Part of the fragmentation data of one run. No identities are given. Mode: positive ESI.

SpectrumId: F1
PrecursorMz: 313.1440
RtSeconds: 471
peaks:
  71.092: 2
  91.056: 83
  102.096: 4
  121.033: 5
  149.023: 100
  205.090: 27
  239.075: 6
  239.238: 3
  257.252: 3
  313.146: 40

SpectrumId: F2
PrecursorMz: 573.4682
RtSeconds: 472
peaks:
  59.063: 24
  261.108: 5
  556.413: 5
  573.463: 100

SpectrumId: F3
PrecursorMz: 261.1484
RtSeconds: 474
peaks:
  98.976: 100
  140.001: 52
  141.012: 26
  141.043: 44
  159.028: 59
  160.000: 14
  201.016: 31
  201.093: 16
  201.108: 8
  220.056: 16

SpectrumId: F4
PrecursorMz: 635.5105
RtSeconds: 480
peaks:
  59.065: 15
  88.113: 4
  102.125: 5
  338.283: 4
  430.373: 2
  538.468: 7
  562.413: 5
  617.601: 11
  635.513: 100

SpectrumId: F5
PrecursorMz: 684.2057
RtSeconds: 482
peaks:
  147.064: 2
  207.031: 3
  221.084: 6
  266.998: 2
  281.050: 4
  341.017: 20
  355.069: 12
  400.984: 2
  429.088: 30
  684.202: 100

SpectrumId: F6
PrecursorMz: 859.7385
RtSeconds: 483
peaks:
  184.072: 16
  801.682: 100
  859.729: 31

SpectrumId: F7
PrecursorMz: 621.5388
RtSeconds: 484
peaks:
  262.254: 24
  263.259: 19
  280.260: 5
  281.269: 4
  339.289: 14
  341.302: 8
  573.576: 5
  585.574: 11
  603.533: 28
  603.592: 100

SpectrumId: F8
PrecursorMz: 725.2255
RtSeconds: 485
peaks:
  59.064: 12
  335.123: 21
  357.195: 3
  357.215: 1
  413.273: 2
  413.282: 6
  643.516: 14
  643.535: 10
  643.580: 6
  725.227: 100

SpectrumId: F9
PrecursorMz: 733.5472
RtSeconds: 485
peaks:
  88.112: 25
  184.071: 8
  313.275: 5
  314.278: 4
  548.336: 4
  628.597: 18
  628.627: 6
  646.612: 9
  646.640: 5
  733.555: 100

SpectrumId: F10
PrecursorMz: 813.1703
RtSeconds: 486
peaks:
  184.073: 100
  600.606: 12
  607.569: 12
  764.586: 18
  765.602: 11
  794.689: 17
  801.687: 44
  802.696: 28
  811.023: 11
  813.173: 43

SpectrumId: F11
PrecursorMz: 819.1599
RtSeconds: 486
peaks:
  184.074: 8
  429.238: 7
  652.587: 3
  789.628: 8
  801.684: 9
  802.696: 8
  813.644: 4
  813.679: 6
  814.687: 8
  819.157: 100

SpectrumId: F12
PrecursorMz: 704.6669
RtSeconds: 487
peaks:
  59.062: 10
  184.073: 7
  317.209: 3
  335.227: 5
  336.225: 2
  369.358: 6
  370.353: 7
  646.609: 3
  669.542: 2
  704.665: 100

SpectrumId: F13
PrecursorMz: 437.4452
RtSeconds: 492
peaks:
  88.114: 47
  149.021: 48
  150.027: 38
  167.034: 18
  279.159: 20
  350.339: 20
  391.279: 11
  392.290: 100
  420.343: 14
  437.446: 52

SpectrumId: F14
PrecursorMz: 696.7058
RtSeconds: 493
peaks:
  88.111: 10
  311.293: 29
  369.352: 24
  579.541: 20
  580.540: 13
  581.542: 100
  632.604: 10
  632.650: 10
  678.615: 7
  679.477: 19

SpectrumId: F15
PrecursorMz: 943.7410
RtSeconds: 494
peaks:
  184.072: 16
  413.267: 100
  553.457: 46
  652.449: 9
  682.673: 15
  815.687: 17
  838.700: 13
  842.688: 20
  844.697: 10
  883.657: 31

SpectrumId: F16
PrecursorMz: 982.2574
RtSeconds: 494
peaks:
  267.003: 2
  281.050: 4
  297.080: 1
  341.017: 5
  355.067: 13
  371.102: 15
  429.088: 8
  445.122: 11
  837.686: 1
  982.254: 100

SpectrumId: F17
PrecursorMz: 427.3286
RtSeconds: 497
peaks:
  162.948: 11
  185.115: 2
  222.021: 6
  240.025: 2
  264.269: 10
  409.322: 1
  410.288: 1
  412.323: 2
  418.317: 17
  427.326: 100

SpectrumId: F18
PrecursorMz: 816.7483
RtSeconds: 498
peaks:
  125.000: 5
  184.073: 100
  185.076: 35
  798.694: 18
  814.099: 7

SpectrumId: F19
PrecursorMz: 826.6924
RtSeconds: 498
peaks:
  184.073: 21
  436.348: 3
  654.615: 8
  664.658: 2
  778.609: 21
  808.696: 2
  809.633: 2
  815.698: 100
  826.681: 87

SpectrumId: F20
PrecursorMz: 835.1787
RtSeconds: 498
peaks:
  184.072: 1
  614.631: 1
  615.626: 1
  632.635: 4
  633.635: 3
  805.148: 1
  805.636: 5
  816.663: 1
  832.595: 1
  835.173: 100

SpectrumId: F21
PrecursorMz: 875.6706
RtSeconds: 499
peaks:
  184.072: 14
  778.615: 5
  788.616: 14
  816.601: 5
  816.699: 9
  817.708: 82
  837.680: 14
  844.666: 4
  845.665: 13
  875.673: 100

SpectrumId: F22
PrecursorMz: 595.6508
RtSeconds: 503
peaks:
  59.062: 13
  88.112: 76
  467.338: 10
  468.355: 11
  508.548: 14
  535.453: 10
  535.480: 17
  537.555: 10
  578.591: 14
  595.649: 100

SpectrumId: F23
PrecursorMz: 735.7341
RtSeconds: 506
peaks:
  88.113: 29
  184.073: 1
  264.269: 3
  612.608: 2
  630.617: 17
  648.630: 8
  735.735: 100

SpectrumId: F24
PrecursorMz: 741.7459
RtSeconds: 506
peaks:
  88.113: 19
  373.198: 17
  453.356: 8
  467.378: 18
  468.373: 19
  552.507: 16
  566.523: 8
  654.636: 18
  696.631: 33
  741.744: 100

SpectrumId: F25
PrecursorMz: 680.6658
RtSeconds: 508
peaks:
  59.064: 4
  369.352: 5
  381.303: 3
  495.263: 16
  551.327: 16
  575.516: 4
  607.390: 26
  645.566: 3
  663.451: 100
  680.664: 55

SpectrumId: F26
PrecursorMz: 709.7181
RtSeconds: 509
peaks:
  59.063: 3
  88.113: 18
  89.117: 1
  341.231: 4
  604.594: 25
  622.608: 6
  632.614: 2
  636.576: 1
  664.474: 8
  709.714: 100

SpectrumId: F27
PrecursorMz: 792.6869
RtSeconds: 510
peaks:
  88.113: 16
  184.074: 1
  310.312: 1
  491.377: 1
  493.390: 6
  495.398: 1
  519.402: 2
  577.519: 1
  603.537: 2
  792.684: 100

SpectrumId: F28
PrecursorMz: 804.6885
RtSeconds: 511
peaks:
  100.114: 5
  184.072: 3
  185.077: 1
  369.350: 1
  376.193: 1
  413.266: 26
  414.270: 28
  621.486: 4
  745.474: 4
  804.683: 100

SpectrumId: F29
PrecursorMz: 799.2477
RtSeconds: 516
peaks:
  59.062: 7
  149.026: 3
  150.026: 1
  167.034: 2
  184.075: 3
  279.154: 2
  391.282: 14
  392.287: 12
  737.459: 3
  799.254: 100

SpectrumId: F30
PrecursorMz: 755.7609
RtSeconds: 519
peaks:
  88.113: 22
  453.355: 5
  454.362: 8
  481.388: 4
  482.392: 7
  579.533: 3
  580.538: 8
  650.646: 6
  668.653: 23
  755.759: 100

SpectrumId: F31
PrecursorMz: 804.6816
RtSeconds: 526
peaks:
  100.112: 2
  102.128: 6
  184.073: 4
  301.139: 2
  413.266: 80
  414.269: 84
  621.487: 6
  745.478: 6
  786.774: 2
  804.678: 100

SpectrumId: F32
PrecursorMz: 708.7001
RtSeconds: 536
peaks:
  59.063: 9
  88.114: 3
  411.350: 4
  603.525: 2
  632.633: 3
  663.443: 5
  673.584: 2
  673.610: 3
  690.683: 5
  708.696: 100

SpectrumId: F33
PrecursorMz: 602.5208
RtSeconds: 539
peaks:
  88.113: 28
  212.116: 3
  416.254: 2
  417.258: 3
  525.216: 1
  585.367: 1
  585.409: 1
  585.442: 2
  585.543: 1
  602.517: 100

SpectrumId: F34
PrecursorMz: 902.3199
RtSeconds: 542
peaks:
  88.113: 28
  575.506: 32
  587.480: 9
  603.452: 7
  605.474: 17
  629.475: 13
  629.497: 8
  867.721: 14
  885.718: 7
  902.321: 100

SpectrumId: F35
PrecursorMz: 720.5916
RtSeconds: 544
peaks:
  184.073: 8
  317.214: 9
  335.221: 14
  337.267: 6
  369.352: 97
  423.378: 12
  579.534: 65
  702.593: 6
  703.550: 6
  720.587: 100

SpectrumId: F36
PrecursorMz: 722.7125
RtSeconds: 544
peaks:
  59.063: 9
  369.347: 4
  425.361: 3
  449.365: 2
  575.508: 3
  581.546: 2
  646.655: 2
  704.691: 4
  705.510: 2
  722.711: 100

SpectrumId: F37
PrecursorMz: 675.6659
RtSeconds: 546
peaks:
  360.352: 21
  640.628: 100
  658.639: 3
  675.666: 12

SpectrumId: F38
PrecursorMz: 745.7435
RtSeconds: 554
peaks:
  88.077: 2
  88.113: 58
  680.639: 1
  745.741: 100

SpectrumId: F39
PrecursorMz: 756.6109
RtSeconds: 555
peaks:
  100.112: 1
  337.242: 18
  397.291: 2
  416.305: 1
  636.548: 1
  696.586: 33
  756.607: 100

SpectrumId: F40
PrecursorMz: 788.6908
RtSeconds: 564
peaks:
  102.128: 17
  184.073: 100
  489.394: 29
  491.408: 37
  515.411: 11
  547.472: 13
  573.487: 15
  575.503: 15
  601.521: 53
  771.651: 19

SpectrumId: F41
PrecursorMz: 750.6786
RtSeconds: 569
peaks:
  88.113: 38
  451.376: 3
  477.399: 3
  563.503: 2
  577.518: 4
  715.605: 1
  715.655: 2
  750.673: 100

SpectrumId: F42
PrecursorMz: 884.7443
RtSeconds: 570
peaks:
  88.113: 1
  573.489: 17
  575.505: 15
  577.518: 2
  599.502: 3
  601.523: 3
  625.519: 6
  866.771: 1
  867.710: 6
  884.738: 100

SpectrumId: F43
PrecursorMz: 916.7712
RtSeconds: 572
peaks:
  597.485: 9
  601.519: 9
  603.534: 11
  615.495: 2
  617.513: 28
  619.528: 14
  621.487: 3
  881.753: 2
  899.756: 12
  916.771: 100

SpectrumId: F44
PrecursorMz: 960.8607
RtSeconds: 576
peaks:
  88.113: 79
  339.290: 10
  623.505: 45
  625.521: 100
  639.497: 19
  647.505: 53
  649.519: 76
  925.791: 49
  943.743: 78
  943.801: 31

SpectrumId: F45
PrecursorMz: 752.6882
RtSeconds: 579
peaks:
  88.114: 6
  453.394: 17
  479.407: 17
  481.424: 8
  507.445: 8
  509.460: 5
  549.489: 5
  577.514: 15
  734.735: 5
  752.679: 100

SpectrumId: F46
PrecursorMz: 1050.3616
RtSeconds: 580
peaks:
  88.113: 22
  100.114: 1
  621.494: 4
  647.505: 4
  934.604: 2
  937.537: 1
  937.549: 5
  965.682: 2
  985.518: 2
  1050.349: 100

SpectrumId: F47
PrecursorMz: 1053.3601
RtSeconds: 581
peaks:
  88.112: 12
  968.502: 4
  971.709: 83
  971.746: 27
  993.376: 2
  993.482: 3
  1000.661: 15
  1023.324: 2
  1053.359: 100

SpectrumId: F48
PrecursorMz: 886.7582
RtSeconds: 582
peaks:
  88.112: 2
  573.486: 2
  575.502: 67
  577.524: 2
  601.514: 4
  613.481: 4
  869.719: 14
  886.745: 100

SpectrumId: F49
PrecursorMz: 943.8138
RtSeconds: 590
peaks:
  313.275: 20
  314.278: 7
  597.488: 52
  598.491: 89
  622.489: 8
  623.503: 50
  624.506: 100
  669.488: 10
  670.492: 25
  926.732: 38

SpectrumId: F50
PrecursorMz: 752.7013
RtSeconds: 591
peaks:
  88.113: 100
  89.117: 16
  313.279: 23
  453.429: 12
  479.441: 27
  692.496: 12
  717.671: 35
  717.710: 12
  735.499: 18
  735.699: 15

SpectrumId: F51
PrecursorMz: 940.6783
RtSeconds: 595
peaks:
  88.113: 12
  547.470: 1
  575.508: 1
  627.533: 1
  911.707: 1
  911.746: 1
  923.753: 2
  923.783: 1
  937.682: 1
  940.686: 100

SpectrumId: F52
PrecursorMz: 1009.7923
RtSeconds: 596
peaks:
  59.064: 3
  851.694: 2
  924.712: 22
  927.723: 8
  949.718: 16
  949.753: 6
  950.725: 10
  951.736: 21
  965.710: 3
  1009.797: 100

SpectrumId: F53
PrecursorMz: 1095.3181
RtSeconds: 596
peaks:
  59.062: 4
  59.071: 1
  758.537: 4
  1095.332: 100

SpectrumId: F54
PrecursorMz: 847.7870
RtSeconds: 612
peaks:
  548.473: 16
  549.487: 20
  550.491: 35
  551.502: 26
  552.506: 44
  573.487: 48
  574.490: 100
  575.503: 21
  576.505: 44
  830.729: 24

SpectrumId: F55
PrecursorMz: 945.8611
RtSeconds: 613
peaks:
  88.113: 13
  89.116: 3
  102.129: 2
  501.355: 1
  877.722: 1
  903.748: 1
  945.856: 100

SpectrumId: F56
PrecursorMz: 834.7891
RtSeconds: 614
peaks:
  535.472: 22
  537.487: 95
  547.471: 9
  549.488: 10
  561.488: 100
  563.503: 20
  575.503: 98
  577.518: 12
  589.519: 10
  817.729: 4

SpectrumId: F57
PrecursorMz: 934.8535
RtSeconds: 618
peaks:
  102.129: 5
  262.253: 7
  264.268: 5
  612.606: 7
  630.618: 100
  632.633: 8
  916.846: 3
  934.860: 61

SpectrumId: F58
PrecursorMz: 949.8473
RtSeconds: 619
peaks:
  311.238: 7
  603.534: 72
  604.538: 100
  628.538: 7
  647.503: 8
  648.507: 17
  649.519: 17
  650.522: 37
  652.539: 13
  932.778: 37

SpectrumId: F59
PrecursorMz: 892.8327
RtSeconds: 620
peaks:
  88.113: 18
  550.495: 1
  575.382: 1
  577.522: 2
  589.525: 1
  827.657: 3
  857.712: 3
  875.747: 1
  889.900: 1
  892.825: 100

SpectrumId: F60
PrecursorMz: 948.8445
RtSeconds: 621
peaks:
  269.225: 7
  287.235: 7
  311.237: 5
  341.305: 14
  603.534: 100
  627.534: 74
  647.502: 31
  649.516: 12
  651.533: 17
  931.774: 30

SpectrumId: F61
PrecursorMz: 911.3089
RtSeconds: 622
peaks:
  565.516: 3
  606.852: 12
  607.857: 19
  608.860: 16
  609.863: 12
  610.874: 10
  611.881: 9
  612.883: 4
  613.896: 2
  911.308: 100

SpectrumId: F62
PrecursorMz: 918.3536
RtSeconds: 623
peaks:
  612.887: 25
  613.892: 100
  614.900: 25
  918.353: 87

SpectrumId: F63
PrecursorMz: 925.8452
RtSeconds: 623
peaks:
  577.521: 36
  578.524: 54
  603.537: 56
  604.540: 100
  624.509: 18
  625.522: 31
  626.525: 63
  628.540: 18
  652.541: 53
  908.782: 87

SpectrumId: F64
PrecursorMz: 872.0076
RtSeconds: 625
peaks:
  425.321: 64
  527.482: 100
  574.495: 60
  784.572: 35

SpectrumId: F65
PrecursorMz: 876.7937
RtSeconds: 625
peaks:
  575.504: 26
  576.508: 60
  577.512: 73
  578.523: 56
  579.526: 58
  601.520: 22
  602.523: 63
  603.527: 72
  859.767: 26
  876.791: 100

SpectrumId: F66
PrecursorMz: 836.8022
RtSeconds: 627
peaks:
  535.473: 7
  537.489: 68
  549.489: 14
  551.504: 21
  563.504: 100
  565.520: 13
  577.519: 66
  579.536: 5
  591.537: 6
  819.750: 2

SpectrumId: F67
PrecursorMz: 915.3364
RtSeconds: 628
peaks:
  609.866: 4
  610.873: 32
  611.879: 34
  612.885: 21
  613.890: 8
  614.898: 1
  617.552: 1
  915.333: 100

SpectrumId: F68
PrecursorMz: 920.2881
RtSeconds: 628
peaks:
  612.880: 3
  613.890: 32
  614.895: 83
  615.898: 100
  616.903: 4
  920.275: 21

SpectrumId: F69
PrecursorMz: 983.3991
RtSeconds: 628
peaks:
  88.112: 14
  100.114: 6
  282.051: 2
  355.064: 2
  653.538: 3
  867.737: 1
  923.309: 5
  923.675: 1
  966.773: 5
  983.405: 100

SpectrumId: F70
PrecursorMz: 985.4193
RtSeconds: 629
peaks:
  88.114: 12
  89.115: 1
  100.115: 1
  102.128: 15
  103.130: 1
  369.355: 1
  681.638: 1
  867.756: 2
  982.249: 2
  985.413: 100

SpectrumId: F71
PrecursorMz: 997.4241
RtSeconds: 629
peaks:
  88.114: 100
  89.113: 5
  100.120: 4
  102.128: 14
  102.137: 5
  175.155: 2
  938.795: 11
  980.735: 14
  997.435: 48

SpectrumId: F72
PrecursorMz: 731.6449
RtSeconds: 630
peaks:
  59.062: 19
  88.109: 1
  184.071: 9
  383.374: 2
  384.374: 10
  385.373: 9
  386.370: 1
  719.541: 6
  731.647: 100

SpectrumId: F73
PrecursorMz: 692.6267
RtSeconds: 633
peaks:
  135.117: 2
  147.117: 3
  161.132: 4
  162.135: 2
  244.215: 2
  369.352: 53
  370.356: 100
  371.359: 74
  675.598: 4
  692.624: 19

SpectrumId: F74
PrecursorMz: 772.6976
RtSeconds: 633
peaks:
  55.060: 1
  83.086: 1
  100.112: 25
  161.136: 1
  184.074: 1
  343.196: 11
  344.199: 10
  369.356: 2
  370.354: 3
  772.698: 100

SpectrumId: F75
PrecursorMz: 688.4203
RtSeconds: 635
peaks:
  133.085: 22
  227.130: 7
  309.205: 6
  369.354: 100
  415.240: 18
  503.301: 48
  503.331: 13
  653.444: 24
  653.484: 7
  688.414: 14

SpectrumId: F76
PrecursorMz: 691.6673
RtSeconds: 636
peaks:
  135.118: 3
  147.118: 4
  161.133: 5
  175.149: 3
  233.227: 2
  243.212: 4
  244.215: 2
  369.352: 87
  370.355: 100
  674.596: 5

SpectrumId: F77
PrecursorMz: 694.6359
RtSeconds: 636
peaks:
  148.124: 4
  369.352: 22
  370.357: 66
  371.358: 100
  372.362: 70
  373.366: 20
  579.533: 99
  677.593: 4
  677.618: 6
  694.632: 88

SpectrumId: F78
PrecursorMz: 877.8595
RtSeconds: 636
peaks:
  575.504: 37
  576.506: 54
  577.518: 80
  578.521: 100
  579.534: 43
  580.537: 52
  603.534: 67
  604.538: 99
  606.551: 5
  860.779: 15

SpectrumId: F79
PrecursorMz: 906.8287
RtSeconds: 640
peaks:
  579.529: 3
  603.532: 3
  604.536: 6
  605.544: 11
  606.552: 11
  607.556: 12
  608.568: 4
  632.567: 4
  633.572: 5
  906.838: 100

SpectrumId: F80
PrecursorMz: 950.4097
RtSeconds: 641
peaks:
  605.552: 3
  612.868: 2
  613.894: 25
  614.903: 3
  627.528: 3
  629.556: 4
  631.574: 3
  645.949: 45
  646.949: 4
  950.415: 100

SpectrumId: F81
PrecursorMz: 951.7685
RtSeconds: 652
peaks:
  100.113: 5
  102.129: 100
  103.132: 13
  936.809: 3
  951.776: 81

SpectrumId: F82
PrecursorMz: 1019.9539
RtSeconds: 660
peaks:
  203.179: 1
  233.225: 1
  369.351: 45
  560.411: 1
  649.585: 1
  737.693: 1
  827.640: 2
  937.816: 35
  961.821: 2
  1019.947: 100

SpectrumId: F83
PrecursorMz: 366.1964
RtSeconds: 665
peaks:
  84.082: 2
  88.113: 52
  201.043: 10
  204.062: 3
  279.093: 100
  283.139: 3
  305.943: 2
  331.959: 6
  349.298: 7
  366.200: 29

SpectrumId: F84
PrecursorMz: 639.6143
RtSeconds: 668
peaks:
  81.072: 6
  88.112: 3
  189.165: 4
  229.198: 4
  233.228: 4
  243.211: 5
  369.352: 59
  604.531: 7
  622.314: 5
  639.608: 100

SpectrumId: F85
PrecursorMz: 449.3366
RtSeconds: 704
peaks:
  59.063: 46
  88.112: 2
  102.128: 3
  350.343: 1
  387.088: 1
  449.340: 100

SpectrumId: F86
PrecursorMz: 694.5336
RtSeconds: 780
peaks:
  579.532: 100
  694.541: 31

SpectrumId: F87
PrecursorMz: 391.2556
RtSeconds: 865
peaks:
  71.087: 3
  113.133: 2
  149.023: 100
  167.034: 13
  261.149: 2
  279.160: 8

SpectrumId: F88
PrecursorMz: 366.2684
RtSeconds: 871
peaks:
  88.113: 59
  201.045: 10
  204.056: 2
  223.109: 2
  279.093: 100
  366.264: 17

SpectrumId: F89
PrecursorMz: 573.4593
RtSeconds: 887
peaks:
  59.063: 18
  88.112: 2
  412.344: 2
  413.268: 3
  415.276: 2
  453.185: 5
  513.236: 1
  538.345: 1
  538.497: 3
  573.465: 100

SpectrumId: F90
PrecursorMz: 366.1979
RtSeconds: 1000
peaks:
  88.112: 62
  201.046: 11
  204.055: 2
  279.093: 100
  366.199: 34

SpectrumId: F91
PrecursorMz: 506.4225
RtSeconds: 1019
peaks:
  88.113: 34
  102.129: 6
  116.143: 100
  506.422: 64

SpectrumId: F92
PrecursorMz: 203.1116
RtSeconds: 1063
peaks:
  82.999: 100
  101.008: 74
  101.950: 9
  102.090: 6
  102.128: 12
  143.019: 13
  143.034: 5
  143.055: 99
  161.064: 4
  203.112: 43

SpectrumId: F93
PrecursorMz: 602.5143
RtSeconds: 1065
peaks:
  88.112: 100
  133.085: 6
  212.118: 23
  415.254: 6
  416.256: 14
  417.256: 20
  438.833: 5
  488.839: 9
  542.180: 10
  585.441: 8

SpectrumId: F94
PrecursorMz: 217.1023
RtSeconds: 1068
peaks:
  88.111: 2
  98.975: 19
  111.044: 1
  155.069: 2
  157.016: 13
  157.134: 1
  158.994: 1
  159.031: 1
  173.081: 3
  217.104: 100

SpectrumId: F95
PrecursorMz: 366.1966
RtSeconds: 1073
peaks:
  88.113: 39
  201.047: 12
  223.066: 3
  279.093: 100
  282.174: 4
  283.212: 3
  296.919: 3
  314.930: 3
  331.955: 3
  366.200: 43

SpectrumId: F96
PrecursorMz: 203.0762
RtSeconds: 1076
peaks:
  82.999: 93
  101.009: 76
  102.092: 2
  111.005: 3
  143.018: 13
  143.055: 100
  161.066: 5
  161.096: 2
  186.115: 2
  203.074: 8

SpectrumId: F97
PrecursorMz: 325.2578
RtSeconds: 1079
peaks:
  84.085: 11
  88.112: 100
  127.089: 11
  160.955: 10
  204.964: 9
  223.110: 11
  242.185: 14
  265.016: 9
  280.101: 12
  283.172: 11

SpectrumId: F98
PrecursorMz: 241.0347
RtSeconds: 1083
peaks:
  85.041: 2
  98.976: 16
  127.087: 4
  128.089: 6
  180.979: 100
  181.018: 4
  181.056: 2
  199.108: 4
  199.144: 3
  241.034: 7

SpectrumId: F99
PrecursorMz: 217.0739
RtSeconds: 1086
peaks:
  54.990: 6
  88.115: 6
  98.976: 100
  114.918: 16
  155.072: 8
  157.016: 46
  158.011: 8
  158.946: 5
  173.079: 6
  199.101: 5

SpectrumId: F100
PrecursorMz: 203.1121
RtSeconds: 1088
peaks:
  82.998: 100
  101.009: 81
  102.090: 2
  111.004: 5
  143.017: 18
  143.055: 99
  161.064: 10
  161.092: 4
  161.963: 3
  203.112: 42

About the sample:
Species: Rattus norvegicus
Study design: Plasma metabolomics of rats selected for high or low response to training (HRT, LRT) or high or low intrinsic running capacity (HCR, LCR). Aged rats were trained or left untrained, and young, mature and old animals were compared.
Sample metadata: material: plasma; treatment: 8 weeks exercise training; time: 106 week of age; strain: high responder to training (HRT); method: RP LC-QTOF; sex: Female
Title: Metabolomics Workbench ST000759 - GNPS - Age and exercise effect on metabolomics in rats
